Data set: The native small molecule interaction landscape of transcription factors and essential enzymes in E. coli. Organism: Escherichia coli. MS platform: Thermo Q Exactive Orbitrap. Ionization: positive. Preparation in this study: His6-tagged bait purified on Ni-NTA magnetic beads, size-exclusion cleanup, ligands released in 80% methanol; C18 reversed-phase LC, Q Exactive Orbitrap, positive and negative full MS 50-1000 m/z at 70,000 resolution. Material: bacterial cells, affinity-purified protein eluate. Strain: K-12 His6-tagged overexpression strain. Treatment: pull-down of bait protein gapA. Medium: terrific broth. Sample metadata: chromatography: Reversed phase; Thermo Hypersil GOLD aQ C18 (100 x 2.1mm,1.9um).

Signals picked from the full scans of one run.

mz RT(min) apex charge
315.264 6.77 1.3e5 -
363.147 6.79 2.2e5 -
368.151 6.79 8.6e4 -
118.156 6.81 4.1e5 -
322.185 6.81 3.3e5 -
369.150 6.81 2.1e5 -
293.243 6.81 9.8e4 -
118.088 6.84 5.6e5 -
235.140 6.84 3.5e5 -
180.096 6.84 1.8e5 -
105.138 6.86 1.4e5 -
265.132 6.86 1.3e5 -
578.380 6.88 4.0e5 1
118.158 6.88 3.6e5 -
116.143 6.90 2.7e6 1
123.091 6.90 1.2e5 -
531.418 6.90 8.8e4 -
329.246 6.92 9.1e4 -
118.259 6.92 8.5e4 -
622.406 6.94 2.6e5 -
203.243 6.96 1.7e5 -
381.127 6.96 1.0e5 -
361.149 6.98 3.1e5 -
666.432 7.00 1.6e5 -
118.150 7.00 8.6e4 -
118.157 7.02 5.4e5 -
155.154 7.06 1.7e5 -
547.413 7.06 1.1e5 -
319.167 7.08 2.4e5 -
455.387 7.08 1.5e5 -
265.134 7.08 1.2e5 -
238.246 7.10 1.8e5 -
401.108 7.12 9.2e4 -
343.295 7.14 1.2e6 1
460.410 7.14 7.2e5 1
444.415 7.14 4.2e5 -
118.089 7.16 6.3e5 -
608.391 7.16 1.5e5 -
475.156 7.16 1.3e5 -
255.219 7.16 1.0e5 -
118.155 7.18 4.0e5 -
118.091 7.20 2.2e5 -
152.070 7.20 8.4e4 -
365.132 7.22 1.4e5 -
501.408 7.24 7.9e6 1
517.402 7.24 2.1e6 1
533.397 7.24 8.3e5 1
390.264 7.24 5.9e5 -
574.264 7.24 4.4e5 -
406.259 7.24 2.8e5 -
516.316 7.24 1.8e5 -
265.364 7.24 1.3e5 -
469.403 7.26 2.1e8 1
485.397 7.26 5.1e7 1
501.392 7.26 1.7e7 1
523.374 7.26 8.2e5 1
118.157 7.26 6.3e5 -
441.371 7.26 4.2e5 -
507.379 7.26 3.9e5 -
789.529 7.26 3.1e5 -
666.433 7.26 2.5e5 -
475.614 7.26 1.7e5 -
545.356 7.26 1.6e5 -
710.459 7.28 1.6e5 -
265.135 7.28 1.1e5 -
754.484 7.30 1.6e5 -
488.300 7.32 3.6e6 1
409.161 7.32 1.7e6 1
526.276 7.32 1.4e6 1
504.294 7.32 5.6e5 -
235.143 7.32 3.6e5 -
525.428 7.34 1.6e6 1
600.446 7.34 3.2e5 -
842.536 7.34 1.9e5 -
353.207 7.34 1.7e5 -
141.102 7.34 1.5e5 -
877.775 7.34 1.2e5 -
644.472 7.36 3.3e5 -
886.562 7.36 1.1e5 -
258.217 7.36 8.8e4 -
515.423 7.38 1.4e7 1
531.418 7.38 3.2e6 1
547.413 7.38 1.9e6 1
483.418 7.38 7.5e5 1
293.243 7.38 1.0e5 -
930.587 7.38 9.3e4 -
688.497 7.40 2.2e5 -
192.174 7.40 1.3e5 -
513.428 7.42 1.1e6 -
569.395 7.42 2.0e5 -
118.156 7.44 6.7e5 -
235.334 7.44 3.7e5 -
333.205 7.46 1.1e5 -
477.379 7.50 1.6e6 1
557.454 7.50 6.3e5 -
583.410 7.52 8.0e5 1
466.295 7.52 2.4e5 -
450.300 7.52 2.2e5 -
409.161 7.52 1.9e5 -
425.376 7.52 1.4e5 -
909.602 7.52 1.4e5 -
529.439 7.54 7.0e7 1
545.433 7.54 1.8e7 1
561.428 7.54 1.1e7 1
488.313 7.54 1.7e6 -
548.434 7.54 2.2e5 -
541.438 7.54 1.7e5 -
390.285 7.54 8.5e4 -
497.433 7.56 3.8e6 1
513.428 7.56 1.0e6 1
118.089 7.56 7.4e5 -
371.326 7.56 5.7e5 -
488.441 7.56 5.3e5 -
527.444 7.56 4.7e5 -
472.446 7.56 2.9e5 -
516.331 7.58 4.7e6 1
532.326 7.58 1.0e6 -
554.308 7.58 6.8e5 -
437.192 7.58 6.1e5 -
645.506 7.60 4.6e5 -
488.298 7.60 2.9e5 -
689.532 7.62 1.2e6 1
118.087 7.62 6.4e5 -
235.332 7.62 5.6e5 -
705.527 7.62 3.7e5 -
121.130 7.62 1.7e5 -
118.157 7.64 8.7e5 -
733.558 7.64 8.3e5 -
543.454 7.66 1.3e7 1
559.449 7.66 3.8e6 1
575.444 7.66 2.9e6 1
777.585 7.66 4.5e5 -
571.469 7.66 2.9e5 -
597.425 7.68 3.1e5 -
141.107 7.68 1.9e5 -
511.449 7.72 8.7e5 1
121.130 7.72 1.1e5 -
541.459 7.74 5.4e6 1
557.454 7.74 1.3e6 -
118.155 7.74 5.0e5 -
503.386 7.74 1.2e5 -
265.132 7.74 1.0e5 -
118.088 7.76 1.0e6 -
181.131 7.76 1.3e5 -
488.396 7.76 9.8e4 -
242.283 7.78 1.2e7 1
257.219 7.78 5.2e6 1
235.141 7.78 6.5e5 -
364.148 7.78 1.5e5 -
1377.016 7.78 1.1e5 -
258.216 7.80 1.3e5 -
677.536 7.82 1.3e6 1
709.526 7.82 7.7e5 1
693.531 7.82 7.0e5 -
118.093 7.82 1.7e5 -
585.485 7.84 2.7e6 1
617.475 7.84 7.6e5 -
629.512 7.88 1.6e6 -
525.465 7.88 9.2e5 -
164.127 7.88 1.0e5 -
661.502 7.90 6.3e5 -
555.475 7.90 5.2e5 -
645.507 7.90 3.8e5 -
503.400 7.90 2.1e5 -
292.274 7.90 1.9e5 -
673.538 7.92 9.5e5 -
705.528 7.92 4.7e5 -
249.253 7.92 1.3e5 -
329.246 7.92 1.3e5 -
717.564 7.94 6.1e5 -
749.553 7.94 3.1e5 -
279.263 7.96 3.7e5 -
117.986 7.96 1.4e5 -
118.225 7.98 1.6e5 -
118.259 7.98 1.6e5 -
105.138 8.00 1.2e5 -
569.491 8.04 5.2e5 -
118.088 8.08 7.6e5 -
121.130 8.08 1.1e5 -
242.283 8.10 9.6e7 1
516.472 8.10 5.3e5 -
142.158 8.10 4.9e5 -
399.358 8.10 2.0e5 -
642.399 8.12 6.1e5 1
164.143 8.12 1.1e5 -
625.553 8.14 3.3e5 -
240.221 8.16 1.3e5 -
232.086 8.22 2.2e5 -
121.130 8.22 1.0e5 -
613.453 8.24 1.3e5 -
319.190 8.26 2.5e5 -
186.221 8.26 1.9e5 -
500.370 8.28 4.7e5 -
880.633 8.28 1.7e5 -
792.581 8.30 4.8e5 1
808.577 8.30 3.0e5 -
836.607 8.30 3.0e5 -
704.529 8.32 9.3e5 1
748.555 8.32 7.8e5 -
720.523 8.32 6.9e5 1
